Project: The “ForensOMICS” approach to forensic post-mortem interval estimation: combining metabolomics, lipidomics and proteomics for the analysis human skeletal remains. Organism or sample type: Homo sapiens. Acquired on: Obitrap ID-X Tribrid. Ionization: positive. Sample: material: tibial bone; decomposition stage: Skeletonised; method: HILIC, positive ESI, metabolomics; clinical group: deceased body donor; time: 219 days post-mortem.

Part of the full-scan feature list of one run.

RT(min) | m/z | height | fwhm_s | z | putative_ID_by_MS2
2.10 | 827.5853 | 4.9e5 | 5 | 2 |
2.12 | 835.5831 | 2.8e7 | 5 | 2 |
2.12 | 563.0666 | 2.6e7 | 5 | 3 |
2.12 | 524.3724 | 1.2e7 | 4 | 3 |
2.12 | 741.5135 | 7.4e5 | 4 | - |
2.12 | 557.3914 | 7.3e5 | 3 | 3 |
2.12 | 871.6118 | 4.7e5 | 2 | - |
2.12 | 533.3723 | 4.2e5 | 4 | - |
2.13 | 518.6973 | 5.8e5 | 3 | - |
2.13 | 572.4004 | 4.8e5 | 3 | 3 |
2.14 | 539.0478 | 1.3e7 | 5 | 3 |
2.14 | 587.0768 | 4.8e5 | 4 | 3 |
2.14 | 548.0487 | 3.5e5 | 4 | - |
2.15 | 857.5962 | 3.4e7 | 2 | 2 |
2.15 | 879.6092 | 3.1e7 | 2 | 2 |
2.15 | 592.4174 | 3.0e7 | 2 | 3 |
2.15 | 577.7420 | 2.8e7 | 4 | 3 |
2.15 | 821.5677 | 2.7e7 | 2 | 2 |
2.15 | 799.5546 | 2.7e7 | 4 | 2 |
2.15 | 607.0929 | 2.1e7 | 4 | 3 |
2.15 | 843.5805 | 2.1e7 | 2 | 2 |
2.15 | 553.7232 | 1.9e7 | 3 | 3 |
2.15 | 568.3983 | 1.8e7 | 3 | 3 |
2.15 | 901.6225 | 1.7e7 | 3 | 2 |
2.15 | 583.0736 | 7.5e6 | 7 | - |
2.15 | 865.5934 | 7.4e6 | 5 | 2 |
2.15 | 923.6353 | 5.0e6 | 8 | 1 |
2.15 | 583.7425 | 3.5e6 | 7 | - |
2.15 | 742.0150 | 8.0e5 | 4 | - |
2.15 | 212.1638 | 7.6e5 | 3 | - | C12H22NO2+
2.15 | 535.3983 | 7.1e5 | 3 | - |
2.15 | 763.5268 | 6.4e5 | 3 | 2 |
2.15 | 527.4013 | 6.4e5 | 3 | - |
2.15 | 893.6250 | 6.0e5 | 2 | - |
2.15 | 872.1129 | 5.8e5 | 2 | - |
2.15 | 785.5392 | 5.6e5 | 3 | 2 |
2.15 | 600.9303 | 5.0e5 | 3 | - |
2.15 | 644.4558 | 4.9e5 | 3 | - |
2.15 | 243.1195 | 4.6e5 | 3 | - |
2.15 | 529.7039 | 4.1e5 | 3 | 3 |
2.15 | 601.7569 | 4.0e5 | 5 | 3 |
2.15 | 949.7182 | 3.4e5 | 2 | - |
2.15 | 600.4301 | 3.4e5 | 3 | - |
2.15 | 564.3581 | 3.2e5 | 3 | - |
2.18 | 583.4081 | 6.1e6 | 7 | 1 |
2.18 | 326.3769 | 5.1e6 | 3 | 1 |
2.18 | 924.1371 | 4.0e6 | 8 | - |
2.18 | 584.0768 | 1.3e6 | 7 | - |
2.18 | 309.1661 | 5.3e5 | 3 | - |
2.20 | 187.1069 | 5.8e5 | 3 | - | C8H15N2O3+
2.21 | 621.7681 | 6.8e6 | 7 | 3 |
2.21 | 332.3299 | 6.2e5 | 3 | 1 |
2.21 | 209.1375 | 3.6e5 | 4 | - |
2.23 | 622.4370 | 4.1e6 | 7 | - |
2.23 | 622.7712 | 1.6e6 | 8 | - |
2.23 | 304.2987 | 1.6e6 | 4 | 1 |
2.23 | 298.3457 | 6.7e5 | 3 | - | C20H44N+
2.24 | 597.7491 | 4.8e6 | 6 | 3 |
2.24 | 623.1053 | 6.3e5 | 6 | - |
2.24 | 126.0544 | 5.7e5 | 4 | 1 | C6H8NO2+
2.25 | 887.6066 | 3.3e6 | 6 | 2 |
2.25 | 242.2833 | 9.9e5 | 3 | 1 | C16H36N+
2.25 | 130.1584 | 8.8e5 | 6 | - |
2.26 | 636.4437 | 6.9e6 | 6 | 3 |
2.26 | 612.4244 | 4.4e6 | 6 | 3 |
2.26 | 945.6487 | 3.4e6 | 6 | 2 |
2.26 | 909.6198 | 2.3e6 | 6 | 2 |
2.26 | 223.1531 | 3.3e5 | 4 | - |
2.26 | 256.2989 | 3.2e5 | 3 | - | C17H38N+
2.29 | 173.4625 | 4.0e5 | 5 | - |
2.30 | 651.1190 | 5.9e6 | 6 | 3 |
2.30 | 665.7945 | 4.7e6 | 5 | 3 |
2.30 | 627.1000 | 4.1e6 | 6 | 3 |
2.30 | 967.6618 | 2.9e6 | 6 | 2 |
2.30 | 931.6329 | 2.5e6 | 4 | 2 |
2.30 | 989.6751 | 2.4e6 | 4 | 2 |
2.30 | 571.4272 | 9.3e5 | 25 | - |
2.30 | 549.4144 | 7.8e5 | 24 | 1 |
2.30 | 911.1244 | 6.0e5 | 6 | - |
2.30 | 432.2794 | 4.5e5 | 19 | - |
2.30 | 520.3310 | 3.7e5 | 9 | 1 |
2.31 | 638.4698 | 3.5e5 | 20 | - |
2.33 | 680.4699 | 3.4e6 | 5 | 3 |
2.33 | 641.7753 | 3.1e6 | 5 | 3 |
2.33 | 953.6465 | 1.6e6 | 5 | 2 |
2.33 | 975.6597 | 9.4e5 | 7 | 2 |
2.33 | 114.0908 | 8.0e5 | 5 | 1 | C6H12NO+
2.34 | 656.4511 | 2.0e6 | 6 | 3 |
2.34 | 695.1455 | 1.8e6 | 7 | 3 |
2.35 | 173.4602 | 4.7e5 | 3 | - |
2.36 | 325.1472 | 5.3e5 | 4 | 1 | C18H21N4S+
2.39 | 671.1267 | 1.5e6 | 6 | 3 |
2.39 | 214.2523 | 4.8e5 | 3 | 1 |
2.39 | 230.2472 | 4.0e5 | 3 | 1 |
2.39 | 200.2367 | 3.7e5 | 4 | 1 |
2.40 | 709.8209 | 1.1e6 | 6 | 3 |
2.40 | 685.8020 | 9.5e5 | 4 | 3 |
2.40 | 997.6731 | 4.1e5 | 7 | 2 |
2.41 | 724.4966 | 8.9e5 | 5 | 3 |
2.42 | 700.4772 | 7.0e5 | 5 | 3 |
2.42 | 739.1718 | 5.9e5 | 5 | 3 |
2.43 | 753.8469 | 3.5e5 | 5 | 1 |
2.44 | 715.1526 | 4.2e5 | 5 | 3 |
2.45 | 173.4618 | 3.1e5 | 5 | - |
2.46 | 754.1813 | 3.3e5 | 6 | 1 |
2.46 | 729.8280 | 3.1e5 | 5 | 3 |
2.50 | 296.1693 | 5.9e5 | 3 | 1 |
2.60 | 144.9817 | 1.1e6 | 3 | - |
2.60 | 182.0918 | 4.5e5 | 3 | - |
2.60 | 298.0701 | 3.3e5 | 4 | 1 | C16H12NO5+
2.60 | 344.1810 | 3.0e5 | 3 | - |
2.61 | 268.1800 | 8.2e5 | 2 | 1 | C17H22N3+
2.61 | 385.3786 | 7.2e5 | 3 | - |
2.61 | 282.0752 | 5.7e5 | 5 | - | C16H12NO4+
2.61 | 146.9799 | 5.0e5 | 3 | - |
2.61 | 349.1826 | 4.8e5 | 5 | - |
2.61 | 305.1562 | 4.7e5 | 5 | - |
2.61 | 393.2093 | 3.9e5 | 5 | - |
2.61 | 227.1020 | 3.7e5 | 2 | - |
2.61 | 415.2532 | 3.4e5 | 3 | - |
2.61 | 338.1853 | 3.4e5 | 2 | - |
2.62 | 432.2793 | 5.9e6 | 4 | 1 |
2.62 | 388.2537 | 5.8e6 | 4 | 1 |
2.62 | 283.1742 | 2.8e6 | 4 | 1 |
2.62 | 300.2007 | 1.7e6 | 3 | 1 |
2.62 | 371.2272 | 8.2e5 | 3 | 1 |
2.63 | 476.3054 | 5.1e6 | 4 | 1 |
2.63 | 239.1482 | 4.5e6 | 4 | - |
2.63 | 344.2272 | 4.3e6 | 4 | 1 |
2.63 | 520.3312 | 3.9e6 | 5 | 1 |
2.63 | 564.3571 | 2.6e6 | 5 | 1 |
2.63 | 327.2003 | 2.0e6 | 4 | 1 |
2.63 | 133.0854 | 1.3e6 | 2 | 1 |
2.63 | 243.1331 | 9.2e5 | 3 | 1 | C11H19N2O4+
2.63 | 437.2347 | 4.3e5 | 3 | - |
2.64 | 608.3834 | 1.4e6 | 5 | 1 |
2.64 | 652.4094 | 1.1e6 | 5 | - |
2.64 | 177.1115 | 6.9e5 | 3 | 1 |
2.65 | 195.1221 | 1.8e7 | 3 | 1 |
2.65 | 240.1488 | 1.4e7 | 3 | 1 |
2.65 | 217.1039 | 2.0e6 | 3 | 1 |
2.65 | 133.0854 | 1.3e6 | 2 | 1 |
2.65 | 231.1597 | 9.4e5 | 3 | 1 | C13H19N4+
2.65 | 160.1691 | 7.8e5 | 3 | - | C9H22NO+
2.65 | 324.1696 | 5.1e5 | 4 | 1 | C19H22N3O2+
2.66 | 300.2888 | 1.1e6 | 3 | 1 | C18H38NO2+
2.66 | 166.0857 | 3.0e5 | 3 | - | C9H12NO2+
2.67 | 423.2744 | 1.0e6 | 4 | 2 |
2.67 | 152.0813 | 1.0e6 | 3 | - | C7H10N3O+
2.67 | 696.4355 | 9.4e5 | 5 | 1 |
2.67 | 401.2612 | 7.2e5 | 3 | 2 |
2.67 | 740.4617 | 7.2e5 | 4 | 1 |
2.67 | 784.4877 | 5.0e5 | 4 | 1 |
2.67 | 653.4126 | 3.6e5 | 5 | - |
2.67 | 379.2484 | 3.3e5 | 4 | 2 |
2.67 | 290.2680 | 3.1e5 | 3 | - | C16H36NO3+
2.68 | 130.1586 | 6.4e6 | 4 | 1 |
2.68 | 445.2873 | 1.2e6 | 4 | 2 |
2.68 | 828.5138 | 3.9e5 | 4 | 1 |
2.68 | 210.1271 | 3.8e5 | 3 | - | C15H16N+
2.68 | 726.5220 | 3.0e5 | 14 | - |
2.70 | 467.3002 | 1.2e6 | 4 | 2 |
2.70 | 155.1538 | 3.4e5 | 6 | - | C9H19N2+
2.71 | 173.0779 | 3.4e6 | 4 | 1 |
2.71 | 151.0960 | 2.2e6 | 4 | 1 |
2.71 | 489.3133 | 1.3e6 | 4 | 2 |
2.71 | 188.2003 | 6.9e5 | 3 | 1 | C11H26NO+
2.71 | 276.1374 | 4.1e5 | 3 | 1 | C19H18NO+
2.72 | 533.3390 | 1.6e6 | 4 | 2 |
2.72 | 511.3259 | 1.5e6 | 4 | 2 |
2.74 | 126.0545 | 6.5e5 | 12 | - | C6H8NO2+
2.75 | 577.3649 | 1.7e6 | 5 | 2 |
2.75 | 555.3518 | 1.5e6 | 5 | 2 |
2.75 | 165.1381 | 4.0e5 | 4 | - |
2.78 | 621.3911 | 2.8e6 | 5 | 2 |
2.78 | 599.3780 | 2.2e6 | 5 | 2 |
2.79 | 643.4043 | 3.0e6 | 5 | 2 |
2.79 | 150.1272 | 3.8e5 | 4 | 1 | C10H16N+
2.81 | 665.4175 | 2.6e6 | 5 | 2 |
2.82 | 464.2983 | 1.1e6 | 5 | 3 |
2.83 | 121.0391 | 3.7e6 | 3 | 1 | C6H5N2O+
2.83 | 709.4434 | 2.7e6 | 4 | 2 |
2.83 | 687.4303 | 2.6e6 | 4 | 2 |
2.83 | 139.0496 | 1.8e6 | 3 | 1 |
2.83 | 478.9737 | 1.7e6 | 4 | 3 |
2.83 | 125.0704 | 3.5e5 | 3 | - |
2.84 | 731.4565 | 2.6e6 | 4 | 2 |
2.84 | 493.6490 | 2.0e6 | 4 | 3 |
2.84 | 141.1380 | 3.9e5 | 2 | 1 | C8H17N2+
2.86 | 508.3241 | 2.4e6 | 5 | 3 |
2.86 | 753.4691 | 1.9e6 | 4 | 2 |
2.86 | 775.4821 | 1.6e6 | 5 | 2 |
2.87 | 522.9994 | 1.9e6 | 5 | 3 |
2.87 | 537.6747 | 1.6e6 | 6 | 3 |
2.87 | 204.1223 | 4.0e5 | 3 | 1 | C9H18NO4+
2.90 | 797.4951 | 1.0e6 | 7 | 2 |
2.91 | 552.3501 | 1.7e6 | 6 | 3 |
2.91 | 567.0254 | 1.5e6 | 6 | 3 |
2.91 | 819.5082 | 8.5e5 | 6 | 2 |
2.91 | 841.5212 | 7.6e5 | 5 | 2 |
2.93 | 139.1224 | 3.7e5 | 5 | 1 |
2.94 | 596.3762 | 1.0e6 | 6 | 3 |
2.94 | 863.5341 | 7.4e5 | 5 | 2 |
2.95 | 130.1585 | 3.0e6 | 6 | - |
2.95 | 581.7009 | 1.2e6 | 6 | 3 |
2.95 | 611.0516 | 9.1e5 | 5 | 1 |
2.95 | 885.5471 | 5.4e5 | 5 | 2 |
2.95 | 907.5604 | 3.7e5 | 5 | 2 |
2.97 | 625.7269 | 6.8e5 | 5 | 3 |
2.97 | 191.0921 | 6.6e5 | 4 | 1 | C9H11N4O+
2.97 | 170.0959 | 5.4e5 | 4 | 1 | C12H12N+
2.97 | 160.0963 | 4.3e5 | 4 | - | C7H14NO3+
2.97 | 611.7202 | 4.2e5 | 6 | - |
2.99 | 611.3860 | 9.1e5 | 6 | 1 |
2.99 | 126.0544 | 5.4e5 | 4 | - | C6H8NO2+
2.99 | 282.0751 | 3.1e5 | 4 | 1 | C16H12NO4+
3.00 | 640.4025 | 1.0e6 | 4 | 3 |
3.00 | 311.2431 | 6.1e5 | 4 | 1 |
3.00 | 655.0781 | 6.0e5 | 3 | 3 |
3.00 | 626.3957 | 5.4e5 | 5 | - |
3.00 | 267.1306 | 5.1e5 | 4 | 1 |
3.00 | 929.5739 | 4.5e5 | 6 | 2 |
3.00 | 376.3206 | 3.8e5 | 4 | 1 | C24H42NO2+
3.01 | 134.0707 | 5.4e5 | 4 | - | C7H8N3+
3.01 | 173.4618 | 5.3e5 | 3 | - |
3.03 | 145.0966 | 8.7e6 | 5 | 1 |
3.03 | 127.0861 | 1.3e6 | 5 | 1 |
3.03 | 103.0862 | 9.6e5 | 4 | 1 |
3.03 | 167.0785 | 5.0e5 | 3 | - | C6H12N2NaO2+
3.03 | 166.0969 | 3.6e5 | 4 | - | C8H12N3O+
3.03 | 239.1746 | 3.2e5 | 8 | 1 | C13H23N2O2+
3.10 | 127.1226 | 2.1e6 | 4 | 1 |
3.10 | 161.1068 | 6.3e5 | 4 | 1 | C10H13N2+
3.11 | 534.3106 | 3.3e5 | 6 | 1 |
3.14 | 490.2848 | 5.0e5 | 5 | 1 |
3.15 | 232.0783 | 1.3e6 | 3 | 1 | C13H14NOS+
3.15 | 125.1069 | 7.3e5 | 5 | 1 | C7H13N2+
3.15 | 446.2588 | 5.8e5 | 5 | 1 |
3.15 | 115.1225 | 3.8e5 | 4 | - | C6H15N2+
3.18 | 297.2276 | 3.4e5 | 3 | 1 |
3.19 | 402.2328 | 6.9e5 | 5 | 1 |
3.22 | 149.1068 | 6.8e5 | 5 | 1 | C9H13N2+
3.22 | 167.1174 | 3.1e5 | 3 | 1 | C9H15N2O+
3.23 | 178.1333 | 9.2e5 | 3 | 1 | C10H16N3+
3.24 | 225.1590 | 6.7e5 | 6 | 1 | C12H21N2O2+
3.24 | 358.2065 | 5.5e5 | 5 | 1 |
3.24 | 144.9816 | 4.3e5 | 38 | - |
3.25 | 203.1172 | 8.5e5 | 3 | 1 | C12H15N2O+
3.26 | 102.1273 | 5.4e5 | 2 | 1 |
3.26 | 113.1069 | 3.3e5 | 4 | - |
3.28 | 188.1274 | 2.4e6 | 4 | 1 |
3.28 | 183.0910 | 4.4e5 | 4 | 1 | C12H11N2+
3.28 | 197.0914 | 3.5e5 | 5 | 1 | C9H13N2O3+
3.32 | 297.1534 | 3.5e5 | 6 | 1 |
3.32 | 314.1799 | 3.2e5 | 5 | 1 |
3.33 | 190.0968 | 3.1e5 | 4 | - | C10H12N3O+
3.34 | 149.1068 | 7.1e5 | 4 | 1 | C9H13N2+
3.34 | 253.1273 | 4.3e5 | 5 | 1 |
3.34 | 343.2948 | 3.8e5 | 4 | 1 | Lauramidopropyl betaine, C19H39N2O3 [M]+
3.35 | 275.1092 | 5.2e5 | 3 | - |
3.35 | 298.1851 | 5.1e5 | 4 | 1 |
3.35 | 126.0544 | 4.3e5 | 3 | - | C6H8NO2+
3.35 | 118.1221 | 3.2e5 | 5 | - |
3.40 | 231.0831 | 3.3e5 | 5 | - |
3.41 | 283.2119 | 3.9e6 | 5 | 1 |
3.48 | 139.0497 | 3.8e5 | 5 | - | Urocanic acid, C6H6N2O2 [M+H]+
3.49 | 177.0765 | 4.1e5 | 7 | 1 | C8H9N4O+
3.65 | 126.0545 | 5.4e5 | 9 | - | C6H8NO2+
3.67 | 122.0708 | 7.4e5 | 3 | 1 | C6H8N3+
3.67 | 111.0912 | 3.1e5 | 5 | - |
3.69 | 164.0925 | 3.7e5 | 6 | - | C7H10N5+
3.71 | 123.0912 | 3.6e5 | 6 | 1 | C7H11N2+
3.72 | 211.1434 | 1.3e6 | 6 | 1 | C11H19N2O2+
3.72 | 130.1586 | 1.1e6 | 27 | - |
3.74 | 126.0546 | 4.4e5 | 3 | - | C6H8NO2+
3.77 | 130.1585 | 1.4e6 | 4 | - |
3.77 | 152.0813 | 3.5e5 | 5 | - |
3.77 | 135.0911 | 3.2e5 | 6 | 1 | C8H11N2+
3.81 | 125.1068 | 3.6e5 | 18 | 1 | C7H13N2+
3.83 | 293.2425 | 3.3e5 | 5 | 1 | Edetol, C14H32N2O4 [M+H]+
3.84 | 113.1068 | 5.1e5 | 2 | - | C6H13N2+
3.86 | 204.1587 | 4.0e5 | 5 | 1 | C10H22NO3+
3.87 | 144.9816 | 3.4e5 | 53 | - |
3.87 | 145.0966 | 3.2e5 | 37 | - |
3.88 | 113.1068 | 1.0e6 | 4 | 1 | C6H13N2+
3.94 | 269.1963 | 1.8e6 | 5 | 1 |
3.94 | 130.1585 | 1.1e6 | 7 | - |
3.97 | 121.0392 | 6.2e5 | 5 | 1 |
4.01 | 173.4611 | 3.1e5 | 2 | - |
4.03 | 102.1022 | 3.3e6 | 5 | 1 | C4H12N3+
4.06 | 726.0203 | 7.4e5 | 70 | 1 |
4.06 | 623.4507 | 6.4e5 | 182 | 1 |
4.06 | 904.6899 | 3.3e5 | 5 | - |
4.07 | 130.1586 | 1.2e6 | 22 | - |
4.07 | 703.5055 | 1.0e6 | 95 | - |
4.07 | 747.5316 | 9.0e5 | 60 | - |
4.07 | 645.4638 | 6.5e5 | 91 | 2 |
4.07 | 770.0461 | 5.7e5 | 42 | 2 |
4.07 | 791.5573 | 5.2e5 | 22 | - |
4.07 | 111.0912 | 4.9e5 | 6 | 1 |
4.07 | 813.5703 | 3.5e5 | 8 | - |
4.08 | 203.1383 | 5.1e5 | 6 | 1 | C9H19N2O3+
4.08 | 505.3885 | 5.0e5 | 56 | - |
4.08 | 689.9914 | 4.6e5 | 18 | 2 |
4.10 | 141.1130 | 3.9e5 | 5 | 1 |
4.11 | 160.1075 | 4.3e6 | 5 | 1 | C6H14N3O2+
4.11 | 126.0545 | 5.1e5 | 10 | - | C6H8NO2+
4.11 | 623.9524 | 4.4e5 | 65 | - |
4.12 | 219.1120 | 4.1e5 | 8 | 1 | C12H15N2O2+
4.15 | 704.5085 | 3.4e5 | 12 | - |
4.18 | 140.0813 | 4.3e5 | 6 | - | C6H10N3O+
4.19 | 197.1278 | 6.7e5 | 7 | 1 | C10H17N2O2+
4.19 | 667.4770 | 5.7e5 | 81 | - |
4.19 | 726.5219 | 3.1e5 | 118 | - |
4.21 | 124.0864 | 4.0e5 | 2 | - | C6H10N3+
4.25 | 124.0865 | 1.1e6 | 5 | 1 | C6H10N3+
4.33 | 236.0998 | 4.4e5 | 5 | 1 | C9H15N3NaO3+
4.34 | 111.0912 | 3.8e5 | 6 | 1 |
4.34 | 214.1179 | 3.2e5 | 6 | 1 | C9H16N3O3+
4.42 | 130.1586 | 1.0e6 | 11 | - |
4.42 | 296.0427 | 4.3e5 | 5 | 1 |
4.47 | 126.0545 | 4.6e5 | 4 | - | C6H8NO2+
4.50 | 109.0756 | 3.1e5 | 6 | - | C6H9N2+
4.52 | 255.1807 | 4.6e5 | 6 | 1 | C12H23N4O2+
4.56 | 130.1585 | 1.0e6 | 3 | - |
4.59 | 130.1585 | 1.1e6 | 8 | - |
4.70 | 127.0973 | 3.0e5 | 5 | - | C5H11N4+
4.73 | 130.1585 | 1.2e6 | 4 | - |
4.73 | 112.0864 | 7.9e5 | 4 | - |
4.76 | 149.0704 | 2.4e6 | 6 | 1 | C8H9N2O+
4.77 | 205.0965 | 5.8e5 | 6 | 1 | C11H13N2O2+
4.79 | 112.0865 | 8.5e5 | 6 | 1 |
4.80 | 130.1586 | 9.7e5 | 5 | - |
4.83 | 136.0613 | 5.0e5 | 6 | 1 | Adenine, C5H5N5 [M+H]+
4.87 | 128.0814 | 1.3e6 | 5 | 1 | C5H10N3O+
4.89 | 130.1585 | 1.4e6 | 17 | - |
4.89 | 659.4795 | 1.3e6 | 31 | 1 |
4.89 | 637.4664 | 1.2e6 | 17 | 1 |
4.89 | 725.5187 | 9.0e5 | 18 | - |
4.89 | 681.9941 | 8.6e5 | 48 | - |
4.89 | 769.5445 | 7.3e5 | 17 | - |
4.89 | 748.0331 | 6.2e5 | 133 | 2 |
4.89 | 711.5029 | 5.4e5 | 18 | - |
4.89 | 689.4898 | 5.3e5 | 17 | - |
4.89 | 158.1534 | 4.4e5 | 6 | 1 |
4.89 | 579.9263 | 3.7e5 | 18 | 1 |
4.89 | 153.1130 | 3.6e5 | 5 | - | C7H13N4+
4.89 | 601.9395 | 3.6e5 | 107 | 1 |
4.89 | 557.9132 | 3.4e5 | 12 | 2 |
4.89 | 777.5417 | 3.4e5 | 3 | - |
4.89 | 183.1122 | 3.1e5 | 9 | - | C9H15N2O2+
4.95 | 184.0632 | 6.4e6 | 6 | 1 | C5H14NO4S+
4.95 | 206.0451 | 6.9e5 | 8 | 1 |
5.01 | 126.0545 | 4.9e5 | 25 | - | C6H8NO2+
5.11 | 492.2442 | 4.1e5 | 6 | 1 |
5.12 | 137.0452 | 5.7e5 | 7 | 1 |
5.16 | 126.0544 | 5.0e5 | 12 | - | C6H8NO2+
5.24 | 130.1585 | 1.1e6 | 7 | - |
5.24 | 151.1436 | 8.9e5 | 6 | 1 | C6H19N2O2+
5.24 | 114.0657 | 8.9e5 | 5 | - | C4H8N3O+
5.24 | 241.1651 | 3.4e5 | 6 | 1 |
5.27 | 160.1327 | 2.5e6 | 7 | 1 | C8H18NO2+
5.35 | 149.0705 | 1.0e6 | 6 | 1 | C8H9N2O+
5.38 | 104.1066 | 3.2e5 | 2 | - |
5.47 | 268.1032 | 2.0e6 | 7 | 1 |
5.47 | 126.0545 | 3.9e5 | 11 | - | C6H8NO2+
5.48 | 104.1066 | 6.0e6 | 7 | 1 |
5.58 | 104.1065 | 5.7e5 | 2 | - |
5.58 | 130.1586 | 1.2e6 | 26 | - |
5.58 | 110.0708 | 4.3e5 | 6 | 1 | C5H8N3+
5.62 | 194.1169 | 3.2e5 | 8 | - |
5.66 | 126.0545 | 3.5e5 | 9 | - | C6H8NO2+
5.71 | 125.0705 | 6.6e5 | 6 | 1 | C6H9N2O+
5.82 | 130.1586 | 1.1e6 | 14 | - |
5.82 | 202.1795 | 3.3e5 | 6 | 1 | 4-Hydroxy-1-(2-hydroxyethyl)-2,2,6,6-tetramethylpiperidine, C11H23NO2 [M+H]+
6.05 | 733.5162 | 4.2e5 | 82 | - |
6.05 | 712.0048 | 3.5e5 | 26 | - |
6.05 | 682.4957 | 3.1e5 | 64 | - |
6.14 | 151.0861 | 2.1e6 | 6 | 1 | C8H11N2O+
6.15 | 247.1070 | 3.9e5 | 6 | 1 | C13H15N2O3+
6.15 | 126.0545 | 3.7e5 | 11 | - | C6H8NO2+
6.16 | 130.0971 | 4.2e6 | 8 | 1 | C5H12N3O+
6.16 | 112.0865 | 7.2e5 | 8 | 1 |
6.31 | 130.1585 | 1.9e6 | 33 | - |
6.34 | 173.4601 | 3.1e5 | 4 | - |
6.39 | 593.4404 | 1.0e6 | 82 | - |
6.39 | 704.0071 | 8.5e5 | 11 | - |
6.39 | 637.9682 | 8.5e5 | 80 | - |
6.39 | 432.2794 | 6.4e5 | 82 | - |
6.39 | 388.2537 | 6.3e5 | 59 | 1 |
6.39 | 476.3054 | 5.9e5 | 63 | - |
6.39 | 520.3313 | 5.1e5 | 62 | - |
6.39 | 792.0592 | 4.7e5 | 12 | - |
6.39 | 709.4431 | 4.6e5 | 6 | 2 |
6.39 | 667.9786 | 4.4e5 | 9 | - |
6.39 | 665.4173 | 4.0e5 | 30 | 2 |
6.39 | 734.0177 | 3.9e5 | 7 | - |
6.39 | 731.4564 | 3.8e5 | 18 | - |
6.39 | 753.4692 | 3.7e5 | 12 | - |
6.39 | 564.3572 | 3.7e5 | 55 | 1 |
